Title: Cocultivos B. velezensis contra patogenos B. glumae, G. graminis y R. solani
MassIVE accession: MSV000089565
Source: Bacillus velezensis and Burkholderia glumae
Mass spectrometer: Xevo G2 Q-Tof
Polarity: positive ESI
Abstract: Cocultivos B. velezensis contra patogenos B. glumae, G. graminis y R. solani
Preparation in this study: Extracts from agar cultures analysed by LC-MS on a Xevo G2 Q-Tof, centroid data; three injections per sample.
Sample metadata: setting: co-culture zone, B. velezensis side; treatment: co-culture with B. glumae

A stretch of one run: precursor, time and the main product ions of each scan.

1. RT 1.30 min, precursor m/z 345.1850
#Product m/z,RA
77.0419,6
79.0565,12
97.0791,100
103.0574,58
105.0726,10
107.0530,19
109.0785,13
119.0376,9
131.0523,10
136.0645,19
153.0716,9
154.0811,7
174.1338,7
197.1330,60
199.1244,7
245.1335,41
246.1379,8
345.1877,60

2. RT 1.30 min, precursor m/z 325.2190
#Product m/z,RA
97.0793,78
98.0825,5
109.0790,12
110.0859,4
111.0954,7
123.0929,10
154.0770,3
165.1418,14
209.8785,32
211.1483,100
212.1527,11
225.1624,4
227.8873,16
237.1692,4
245.9002,3
279.2142,5
280.2067,3
325.2176,84

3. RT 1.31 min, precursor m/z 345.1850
#Product m/z,RA
77.0414,11
79.0560,7
91.0579,6
97.0791,100
98.0812,11
103.0575,45
104.0596,6
107.0524,15
109.0787,13
125.0737,9
131.0526,11
136.0623,10
153.0694,10
155.0861,8
197.1324,41
232.1200,8
245.1339,32
345.1870,66

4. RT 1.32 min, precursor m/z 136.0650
#Product m/z,RA
67.0344,2
77.0168,5
77.0420,4
78.0389,1
79.0566,2
82.0657,3
91.0592,2
92.0272,40
92.0955,2
94.0418,6
108.0710,2
109.0538,10
118.0675,4
119.0388,100
120.0425,3
121.0812,7
122.0809,2
136.0667,26

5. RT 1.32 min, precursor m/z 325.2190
#Product m/z,RA
91.0581,6
97.0791,62
103.0568,5
109.0783,16
110.0877,10
113.0731,11
123.0936,8
165.1405,7
181.1299,6
209.8796,33
211.1475,100
212.1524,7
226.9197,5
227.8903,18
236.1478,6
237.1640,6
279.2146,6
325.2191,68

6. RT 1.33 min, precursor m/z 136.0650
#Product m/z,RA
65.0175,4
67.0300,3
67.0564,3
91.0533,2
92.0279,39
92.0540,2
93.0298,4
94.0426,5
106.0652,2
109.0526,2
119.0386,100
119.0697,3
119.1239,2
120.0458,3
120.8976,1
121.0792,2
123.0985,4
136.0651,11

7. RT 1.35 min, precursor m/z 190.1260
#Product m/z,RA
65.0439,4
89.0402,5
91.0571,23
92.0564,4
103.0577,16
104.0484,3
105.0712,6
107.0566,4
107.0777,5
117.0596,12
117.0758,5
118.0674,100
119.0735,62
120.0826,16
128.0492,5
130.0685,3
146.0629,7
156.0858,8

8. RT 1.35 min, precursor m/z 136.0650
#Product m/z,RA
65.0166,6
80.0535,3
80.9784,4
81.0530,4
82.0421,4
89.0420,4
91.0584,7
92.0279,46
92.0489,5
93.0276,5
94.0450,9
94.0632,3
96.0833,3
119.0386,100
120.0392,8
121.0784,7
122.0909,9
136.0633,16

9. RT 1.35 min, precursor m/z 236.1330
#Product m/z,RA
77.0409,4
79.0574,6
83.0623,4
91.0577,26
103.0572,23
104.0620,7
105.0720,7
110.0741,21
111.0774,4
117.0612,4
118.0686,67
119.0754,100
120.0835,26
121.0893,5
131.0859,5
156.0845,5
157.0896,6
190.1274,5

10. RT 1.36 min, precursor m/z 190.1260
#Product m/z,RA
77.0415,4
79.0565,5
80.0561,4
91.0579,56
92.0661,7
103.0559,15
104.0569,9
105.0739,13
107.0540,4
115.0572,9
117.0535,5
118.0684,100
119.0754,55
120.0836,14
128.0512,5
152.0638,5
156.0843,6
157.0953,6

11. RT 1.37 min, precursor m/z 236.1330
#Product m/z,RA
77.0409,5
79.0570,9
82.0546,4
91.0565,29
103.0574,44
104.0538,7
105.0714,6
110.0745,19
117.0608,4
118.0682,69
119.0762,100
120.0831,57
121.0871,5
131.0890,5
146.1000,4
157.0924,8
172.1175,5
190.1249,6

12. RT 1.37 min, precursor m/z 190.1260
#Product m/z,RA
77.0429,8
91.0562,30
92.0632,6
103.0570,24
104.0540,21
105.0731,11
106.0667,4
107.0501,4
115.0552,4
116.0663,4
118.0687,100
119.0760,53
120.0834,11
130.0713,5
134.0961,3
146.0627,6
156.0823,7
157.0791,5

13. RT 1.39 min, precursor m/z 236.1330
#Product m/z,RA
91.0585,9
93.0478,4
102.0492,5
103.0575,57
104.0548,10
105.0725,6
110.0749,17
115.0582,9
117.0616,5
118.0676,83
119.0756,100
120.0835,88
121.0867,10
135.0947,4
156.0816,6
162.1010,4
172.1156,7
190.1323,5

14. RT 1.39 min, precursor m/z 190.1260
#Product m/z,RA
77.0402,15
77.0567,5
79.0597,4
91.0577,45
92.0584,7
103.0573,11
104.0536,15
107.0533,5
115.0551,4
118.0682,100
119.0754,38
120.0882,12
130.0674,8
132.0846,6
141.1175,3
146.0609,11
156.0835,9
163.0585,3

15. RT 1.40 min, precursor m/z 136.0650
#Product m/z,RA
65.0414,3
67.0345,7
77.0191,2
77.0434,6
81.0752,5
82.0508,2
91.0577,42
92.0283,40
94.0411,9
94.0660,2
105.0359,2
109.0543,3
113.0471,2
117.0611,5
118.0681,7
119.0374,100
120.0435,6
136.0676,15

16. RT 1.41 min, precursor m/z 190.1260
#Product m/z,RA
77.0431,7
91.0563,35
92.0642,9
103.0581,17
104.0558,22
105.0742,7
107.0505,4
115.0563,12
116.0524,7
117.0596,14
118.0681,100
119.0761,59
120.0836,17
127.0534,4
129.0707,6
132.0866,5
156.0838,5
157.0899,6

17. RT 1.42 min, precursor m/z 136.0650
#Product m/z,RA
65.0167,7
75.0281,2
77.0425,8
89.0342,12
91.0573,51
92.0273,46
92.0571,4
93.0254,2
94.0426,6
104.0691,2
107.0503,3
109.0568,3
117.0601,21
118.0655,10
119.0376,100
120.0394,7
122.0857,3
136.0688,6

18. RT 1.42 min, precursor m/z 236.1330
#Product m/z,RA
77.0395,4
79.0576,6
83.0635,3
91.0575,25
92.0629,3
103.0567,25
104.0561,11
105.0743,5
107.0513,3
110.0747,10
118.0685,59
119.0757,100
120.0828,34
121.0862,5
156.0819,3
157.0917,3
172.1155,6
190.1270,4

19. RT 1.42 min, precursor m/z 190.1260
#Product m/z,RA
77.0413,8
78.9794,4
91.0565,36
92.0563,5
103.0560,16
104.0536,15
105.0724,4
115.0581,6
116.0627,4
117.0611,12
118.0678,100
119.0746,49
120.0858,5
128.0631,6
130.0674,4
149.1101,8
152.0214,4
156.0836,5

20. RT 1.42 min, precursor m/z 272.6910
#Product m/z,RA
131.0753,14
144.0835,35
156.0865,26
157.0901,49
158.1004,79
163.0921,31
170.1003,31
171.1061,100
172.1166,28
174.1328,23
178.1146,37
184.1172,16
186.1309,39
198.1314,62
199.1391,19
200.1470,13
250.1546,36
258.1708,14

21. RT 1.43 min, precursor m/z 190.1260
#Product m/z,RA
77.0409,7
91.0571,38
92.0638,5
103.0575,22
104.0536,13
105.0733,5
115.0566,6
117.0630,12
118.0679,100
119.0757,57
120.0834,10
121.0816,4
130.0685,5
132.0818,4
146.0638,3
149.1098,10
156.0863,4
174.0921,3

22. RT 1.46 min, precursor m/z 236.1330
#Product m/z,RA
77.0417,10
79.0585,11
81.0471,4
87.0720,4
91.0577,38
93.0464,5
103.0581,23
104.0540,7
105.0725,6
110.0739,19
117.0586,7
118.0686,79
119.0758,100
120.0817,22
156.0858,5
170.1013,6
172.1183,7
190.1245,5

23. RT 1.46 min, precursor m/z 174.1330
#Product m/z,RA
77.0412,8
89.0417,6
91.0571,38
103.0558,7
106.0682,12
115.0568,15
117.0610,56
118.0681,24
127.0574,12
128.0560,7
130.0685,61
131.0748,11
132.0834,18
143.0765,25
144.0843,100
145.0892,19
158.0999,45
159.1070,9

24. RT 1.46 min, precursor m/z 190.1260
#Product m/z,RA
76.0344,8
91.0574,36
92.0589,9
102.0513,5
103.0574,23
104.0517,11
105.0656,5
106.0691,5
117.0600,8
118.0702,100
119.0752,43
120.0799,12
121.0903,4
130.0807,4
132.0819,5
150.0498,4
156.0880,4
178.0644,7

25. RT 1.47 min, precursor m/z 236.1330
#Product m/z,RA
77.0411,5
78.0544,5
81.0453,4
83.0610,5
91.0561,43
92.0632,4
93.0462,7
103.0566,33
104.0530,5
104.9545,6
107.0515,5
110.0736,29
118.0678,61
119.0756,100
120.0832,20
156.0803,4
157.0891,5
190.1260,6

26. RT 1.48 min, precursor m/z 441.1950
#Product m/z,RA
105.0737,8
111.0586,59
118.0706,4
133.0652,4
134.0985,5
158.0992,5
171.1077,3
174.1319,39
275.1193,4
275.1594,9
301.1683,9
315.1941,4
316.2014,6
331.2225,100
332.2245,22
343.2223,11
344.2236,4
411.2246,5

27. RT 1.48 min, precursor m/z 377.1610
#Product m/z,RA
77.0428,2
79.0571,3
85.0328,2
87.0297,9
97.0791,41
103.0572,23
104.0608,2
107.0524,9
109.0784,2
110.0856,1
131.0514,4
133.0352,29
153.0684,3
199.1286,2
229.1014,3
245.1341,100
246.1369,8
377.1611,9

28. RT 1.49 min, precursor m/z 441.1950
#Product m/z,RA
105.0724,12
107.0509,3
111.0588,58
120.9981,3
133.0680,8
134.1009,7
158.0990,9
174.1324,42
175.1370,5
275.1613,3
301.1781,9
315.1914,5
316.1927,6
331.2222,100
332.2247,17
343.2247,7
411.2309,3
441.1981,6

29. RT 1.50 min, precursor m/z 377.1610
#Product m/z,RA
77.0412,3
79.0568,4
85.0298,2
87.0296,11
97.0790,37
98.0818,3
103.0574,26
105.0712,2
107.0525,7
131.0518,6
133.0353,36
134.0385,2
153.0705,2
199.1259,2
229.1059,2
245.1342,100
246.1378,14
377.1602,9

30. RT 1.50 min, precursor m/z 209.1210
#Product m/z,RA
77.0418,14
79.0560,5
91.0575,3
95.0493,10
98.0591,3
104.0529,2
107.0519,100
108.0552,9
115.0583,4
133.0105,2
135.0858,20
141.0809,2
144.0820,2
152.0609,3
153.0688,3
165.0741,2
168.9127,3
207.0971,3

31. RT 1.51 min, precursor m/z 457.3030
#Product m/z,RA
111.0584,69
112.0621,4
132.0853,8
135.0843,3
145.0895,3
159.1096,2
174.1321,100
175.1348,15
186.1304,2
284.1792,22
285.1869,4
331.2208,10
332.2249,2
441.2702,18
442.2426,2
442.2835,5
443.2604,3
457.2985,14

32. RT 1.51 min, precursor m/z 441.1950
#Product m/z,RA
91.0580,12
103.0577,9
105.0727,70
106.0760,8
107.0511,10
111.0579,100
115.0586,10
117.0750,10
132.0590,9
133.0661,27
174.1318,51
249.0663,12
301.1758,11
302.1761,10
331.2244,89
332.2291,48
343.2218,19
441.1979,45

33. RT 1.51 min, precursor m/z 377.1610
#Product m/z,RA
77.0411,3
79.0579,4
85.0297,2
87.0296,11
97.0788,44
103.0574,25
104.0608,2
107.0520,7
109.0790,2
131.0522,5
133.0347,36
153.0669,2
154.0763,2
199.1264,3
229.1057,3
245.1336,100
246.1358,12
377.1591,11

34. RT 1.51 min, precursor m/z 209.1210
#Product m/z,RA
77.0423,13
79.0579,2
84.9639,2
91.0565,5
95.0529,7
98.0627,2
105.0689,2
107.0522,100
108.0577,8
115.0569,6
135.0841,15
141.0759,2
165.0747,2
166.1269,1
167.0785,4
185.1025,2
206.0819,1
207.0953,3

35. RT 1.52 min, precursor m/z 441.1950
#Product m/z,RA
111.0597,42
115.0570,38
133.0677,91
135.0830,27
136.0714,20
145.0703,21
158.1006,38
163.0229,16
173.0971,29
174.1283,33
193.0351,33
211.0468,28
249.0668,18
301.1767,15
323.1778,13
331.2191,100
333.2211,18
385.2145,14

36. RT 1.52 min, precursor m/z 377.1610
#Product m/z,RA
79.0570,3
87.0291,11
97.0787,39
98.0829,3
103.0572,25
104.0605,2
105.0024,2
107.0523,9
110.0860,2
131.0538,5
133.0352,35
153.0700,3
154.0780,3
199.1291,2
229.1028,2
245.1329,100
246.1376,11
377.1591,10

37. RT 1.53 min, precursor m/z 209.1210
#Product m/z,RA
77.0410,12
79.0579,5
91.0587,2
92.0594,6
95.0515,9
107.0523,100
108.0560,7
109.0613,3
115.0572,5
135.0851,14
136.0861,2
141.0738,3
152.0664,4
153.0714,5
166.0680,2
167.0756,3
168.0849,2
207.1011,5

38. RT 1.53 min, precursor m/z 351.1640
#Product m/z,RA
156.0837,3
183.0963,7
194.0980,4
195.0961,19
206.0971,10
207.0966,100
208.1031,61
209.1096,19
221.1120,5
222.1164,4
233.1101,5
234.1160,3
235.1268,32
236.1300,4
259.1275,10
260.1270,4
262.1024,9
276.1538,9

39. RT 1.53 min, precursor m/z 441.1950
#Product m/z,RA
88.0208,11
105.0720,100
107.0524,19
111.0574,43
115.0594,23
116.0648,10
117.0003,12
128.0664,10
133.0681,65
135.0851,15
136.0731,9
166.1276,16
174.1325,39
183.0108,11
193.0349,31
231.0949,9
331.2162,56
441.1949,67

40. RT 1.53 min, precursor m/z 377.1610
#Product m/z,RA
77.0407,2
79.0564,3
87.0297,11
95.0618,3
97.0795,40
103.0573,23
104.0603,2
105.0037,3
107.0529,7
109.0772,3
131.0541,8
133.0354,30
153.0674,3
199.1280,3
229.1055,3
245.1337,100
246.1358,12
377.1603,8

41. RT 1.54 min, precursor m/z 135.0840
#Product m/z,RA
65.0156,13
67.0381,5
77.0435,29
78.0432,7
80.0531,30
81.0601,15
91.0595,20
92.0266,51
93.0329,6
94.0454,17
94.0664,15
96.0852,11
107.0511,17
108.0804,11
109.0550,7
110.0659,5
119.0374,100
120.0380,18

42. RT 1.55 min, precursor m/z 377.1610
#Product m/z,RA
79.0578,3
85.0302,2
87.0293,10
97.0790,36
103.0571,25
104.0602,3
107.0511,8
131.0523,4
133.0352,33
134.0401,2
153.0679,3
181.1033,2
199.1296,3
229.1072,3
245.1333,100
246.1363,14
247.1396,3
377.1571,10

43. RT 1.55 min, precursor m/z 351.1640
#Product m/z,RA
180.0823,4
183.0964,5
194.0958,5
195.0962,17
206.0988,9
207.0972,100
208.1030,54
209.1099,15
221.1110,5
222.1158,4
223.1274,3
233.1102,5
235.1276,30
236.1301,4
259.1272,8
260.1246,5
262.1024,12
276.1541,7

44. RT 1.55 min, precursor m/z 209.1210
#Product m/z,RA
77.0430,14
78.9890,6
79.0574,6
91.0564,7
95.0519,11
96.0564,3
98.0676,3
100.9633,3
107.0530,100
119.0506,4
120.9582,4
135.0850,16
141.0724,7
152.0628,4
159.0645,3
167.0695,3
196.1069,4
207.0944,8

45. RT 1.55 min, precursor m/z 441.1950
#Product m/z,RA
105.0739,100
107.0525,34
109.0678,37
111.0575,44
133.0709,65
135.0845,19
136.0611,41
171.0580,20
176.0999,34
197.1184,21
201.1376,26
203.0688,20
225.0492,32
249.0587,19
275.1624,19
284.1746,21
331.2191,20
441.1963,32

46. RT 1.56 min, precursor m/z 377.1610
#Product m/z,RA
77.0416,3
79.0573,4
87.0294,9
97.0786,42
103.0577,31
107.0521,7
131.0523,6
132.0571,2
133.0348,28
154.0773,3
167.0866,3
172.1162,3
229.1008,3
245.1337,100
246.1354,9
269.1660,3
326.3422,3
377.1595,8

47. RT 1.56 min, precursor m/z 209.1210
#Product m/z,RA
77.0434,12
78.9901,6
91.0567,9
94.0667,7
95.0446,12
95.0586,4
96.0850,7
107.0529,100
115.0586,9
119.0806,5
135.0844,17
153.0761,11
167.0792,10
169.0937,12
178.0748,7
180.0858,5
206.0904,6
207.0929,28

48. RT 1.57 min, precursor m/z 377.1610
#Product m/z,RA
79.0563,6
87.0294,12
97.0794,37
103.0577,28
107.0524,9
131.0538,8
133.0354,34
152.0705,5
170.0993,8
171.1102,10
172.1158,11
190.1219,3
229.1051,5
245.1328,100
246.1348,16
269.1681,9
304.1457,8
377.1577,8

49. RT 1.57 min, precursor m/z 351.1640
#Product m/z,RA
167.0756,5
183.0968,8
194.1012,7
195.0960,13
206.0948,15
207.0975,100
208.1026,53
209.1083,16
221.1150,7
222.1144,6
233.1087,5
234.1130,5
235.1268,38
236.1328,7
259.1292,5
262.1031,17
276.1562,8
336.1342,6

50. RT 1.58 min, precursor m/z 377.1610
#Product m/z,RA
87.0272,19
97.0783,46
103.0559,20
107.0529,12
111.0569,7
131.0534,12
133.0340,40
153.0723,8
170.0977,20
171.1079,32
172.1153,31
186.1339,7
245.1334,100
246.1385,9
269.1710,26
303.1394,7
304.1432,22
377.1602,13

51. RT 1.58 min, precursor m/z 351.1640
#Product m/z,RA
91.0574,6
94.0687,9
161.1097,7
193.0926,8
194.1004,7
195.0935,16
206.0983,13
207.0981,100
208.1031,46
209.1120,16
235.1287,45
236.1372,8
246.1128,6
259.1298,25
260.1208,8
262.1004,22
276.1210,6
276.1587,14

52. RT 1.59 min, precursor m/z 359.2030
#Product m/z,RA
103.0578,7
107.0534,3
109.0795,6
123.0954,3
131.0495,3
153.0706,7
154.0731,3
165.1389,8
197.1119,2
199.1298,3
209.1352,2
211.1481,93
212.1514,8
223.1476,2
245.1320,23
268.1460,2
313.1920,2
359.2002,100

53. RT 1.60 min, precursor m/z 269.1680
#Product m/z,RA
86.0639,10
95.0874,9
104.0453,10
117.0688,25
121.0774,11
128.0479,12
128.0643,10
136.0663,11
143.0768,10
144.0854,100
155.0874,25
156.0841,45
157.0922,30
170.1004,60
171.1100,37
172.1171,37
184.1119,10
208.1159,11

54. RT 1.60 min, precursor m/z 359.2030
#Product m/z,RA
77.0407,5
79.0575,11
97.0791,73
98.0825,4
103.0573,54
104.0602,4
105.0737,4
107.0518,17
109.0786,14
110.0852,5
131.0525,8
153.0690,6
165.1419,4
199.1258,4
211.1484,100
212.1519,8
245.1337,25
359.2020,86

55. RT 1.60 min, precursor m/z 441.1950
#Product m/z,RA
91.0559,46
107.0465,30
109.0678,48
112.0640,24
126.0483,26
136.0713,26
138.0994,26
158.1008,23
165.1404,22
174.1322,31
175.1397,30
197.0246,53
197.1144,28
199.1201,28
331.2289,38
347.8264,52
427.1803,100
428.8860,35

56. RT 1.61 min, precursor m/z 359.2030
#Product m/z,RA
103.0569,6
107.0537,2
109.0794,4
123.0937,4
131.0532,5
153.0690,8
154.0751,2
165.1427,3
194.0704,3
199.1262,3
211.1481,100
212.1512,10
245.1328,27
246.1334,3
268.1451,2
313.1967,4
329.2065,2
359.2012,91

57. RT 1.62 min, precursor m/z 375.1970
#Product m/z,RA
87.0279,2
97.0800,8
103.0578,3
120.0833,3
133.0360,6
136.0658,5
172.1196,2
182.1023,3
196.1183,3
198.1318,3
240.1418,3
245.1335,17
276.1279,4
287.1147,2
288.1172,5
303.1407,100
304.1461,36
305.1507,4

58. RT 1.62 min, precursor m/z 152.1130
#Product m/z,RA
77.0397,9
79.9998,3
80.0515,13
82.0715,5
87.0287,3
89.0350,4
91.0463,3
92.0541,8
93.0636,14
94.0669,46
96.0045,3
108.0832,100
109.0882,12
126.0457,12
128.0568,5
128.0704,4
134.0974,5
150.0502,5

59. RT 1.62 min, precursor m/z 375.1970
#Product m/z,RA
97.0795,9
103.0593,7
133.0359,8
136.0679,4
170.1037,4
181.0967,3
197.1206,3
198.1314,2
199.1431,3
240.1456,3
245.1325,17
276.1270,5
286.1230,3
288.1187,4
289.1260,6
303.1413,100
304.1448,39
305.1462,3

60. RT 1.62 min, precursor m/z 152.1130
#Product m/z,RA
67.0454,4
79.0569,4
80.0578,6
83.0736,5
91.0385,4
91.0577,4
92.0538,9
93.0575,8
94.0667,35
95.0718,8
103.0580,5
107.0743,5
108.0846,100
109.0872,11
115.0604,4
121.0833,4
127.0590,5
152.1115,5

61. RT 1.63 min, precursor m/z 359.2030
#Product m/z,RA
103.0581,5
109.0792,5
123.0953,3
131.0526,5
153.0693,8
162.1310,2
165.1424,4
194.0703,2
197.1119,2
199.1279,4
211.1482,100
212.1515,11
245.1327,30
246.1337,3
271.1479,2
313.1944,4
320.2379,4
359.2010,96

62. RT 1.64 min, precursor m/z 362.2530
#Product m/z,RA
84.0823,10
85.0421,8
86.1004,7
96.0852,24
97.0799,9
113.1097,19
141.1064,25
147.1020,7
152.1483,18
162.1332,52
163.1332,7
197.1689,13
212.1518,7
213.1554,12
225.1645,19
245.1215,8
320.2379,100
321.2417,18

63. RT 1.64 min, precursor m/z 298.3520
#Product m/z,RA
98.0629,3
100.0775,3
103.0547,3
115.0587,4
116.0542,7
121.9175,4
128.0579,5
149.9460,7
150.0915,3
151.9429,4
156.1741,4
158.1936,35
159.1895,5
184.2103,4
186.2285,46
187.2348,5
189.0809,3
298.3519,100

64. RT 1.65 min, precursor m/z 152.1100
#Product m/z,RA
77.0429,5
79.0541,3
80.0526,5
91.0537,3
92.0543,14
93.0611,17
94.0681,81
95.0569,4
95.0717,8
106.0670,4
107.0756,3
108.0840,100
109.0884,11
117.0653,2
127.0544,6
128.0515,5
129.0621,2
137.0520,5

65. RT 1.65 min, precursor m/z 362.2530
#Product m/z,RA
84.0843,10
85.0432,8
86.1004,8
96.0829,23
97.0808,5
108.0867,4
110.0961,4
113.1110,10
126.0935,4
141.1077,15
152.1486,10
162.1313,49
163.1372,7
197.1693,11
225.1639,17
226.1689,4
320.2390,100
321.2422,14

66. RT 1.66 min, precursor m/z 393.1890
#Product m/z,RA
77.0405,5
79.0577,8
95.0641,3
97.0798,45
103.0573,65
104.0600,4
105.0726,3
107.0513,22
109.0802,8
110.0863,4
125.0741,3
131.0523,13
153.0697,8
199.1293,5
245.1334,100
246.1359,8
302.1307,5
393.1865,66

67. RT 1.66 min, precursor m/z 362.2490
#Product m/z,RA
84.0835,15
85.0442,6
86.0986,10
94.0688,4
96.0834,22
108.0849,6
110.1010,4
112.0804,6
113.0377,5
113.1107,16
141.1060,30
152.1473,12
162.1310,39
179.1487,5
197.1692,16
225.1655,15
320.2387,100
321.2410,18

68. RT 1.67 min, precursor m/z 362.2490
#Product m/z,RA
84.0836,11
85.0419,4
86.0988,10
96.0841,15
97.0784,5
108.0853,4
112.0790,8
113.0388,5
113.1096,15
141.1071,16
148.1133,4
152.1472,6
162.1308,41
163.1320,6
197.1685,16
225.1649,18
320.2392,100
321.2422,14

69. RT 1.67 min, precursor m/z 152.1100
#Product m/z,RA
68.0521,9
80.0569,7
81.0554,5
92.0541,14
93.0635,30
94.0612,14
94.0675,77
95.0688,6
96.0862,5
98.0672,5
99.0238,7
108.0833,100
109.0850,20
122.0905,6
124.9665,5
126.0534,6
127.0450,5
127.0617,5

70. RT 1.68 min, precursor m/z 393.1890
#Product m/z,RA
77.0419,4
79.0571,9
95.0636,3
97.0790,41
103.0574,65
104.0611,4
107.0522,18
109.0787,10
110.0865,5
131.0524,14
147.0474,4
153.0694,9
154.0771,3
199.1276,4
245.1338,100
246.1364,12
302.1331,4
393.1871,65

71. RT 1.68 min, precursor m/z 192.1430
#Product m/z,RA
77.0415,25
78.0454,4
79.0560,28
80.0506,3
90.0509,4
91.0579,9
94.0702,15
95.0776,3
103.0575,38
105.0733,100
106.0760,14
107.0531,6
108.0842,36
115.0587,3
117.0675,5
152.1110,7
153.1125,3
165.0770,4

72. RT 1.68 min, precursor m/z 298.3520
#Product m/z,RA
84.0422,12
84.0778,4
104.0577,3
106.0739,4
111.0740,5
129.0742,6
142.1179,4
155.0736,5
156.1427,7
158.1954,37
167.0702,8
168.0810,13
169.1636,3
182.0991,13
185.2131,4
186.2273,16
198.1334,6
298.3485,100

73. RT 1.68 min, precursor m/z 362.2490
#Product m/z,RA
84.0844,8
86.0989,9
96.0836,23
108.0844,5
112.0776,6
113.1110,16
141.1049,21
142.1073,3
147.1113,3
152.1472,9
162.1321,35
163.1352,3
169.0971,4
174.1020,4
197.1695,14
225.1646,19
320.2388,100
321.2427,7

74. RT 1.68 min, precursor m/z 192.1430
#Product m/z,RA
77.0414,33
78.0419,4
79.0580,26
91.0557,4
94.0681,3
103.0581,44
104.0603,3
105.0728,100
106.0741,10
107.0548,3
108.0811,7
109.0921,2
110.1021,3
117.0655,3
134.0966,4
135.0462,4
152.1071,3
156.0819,4
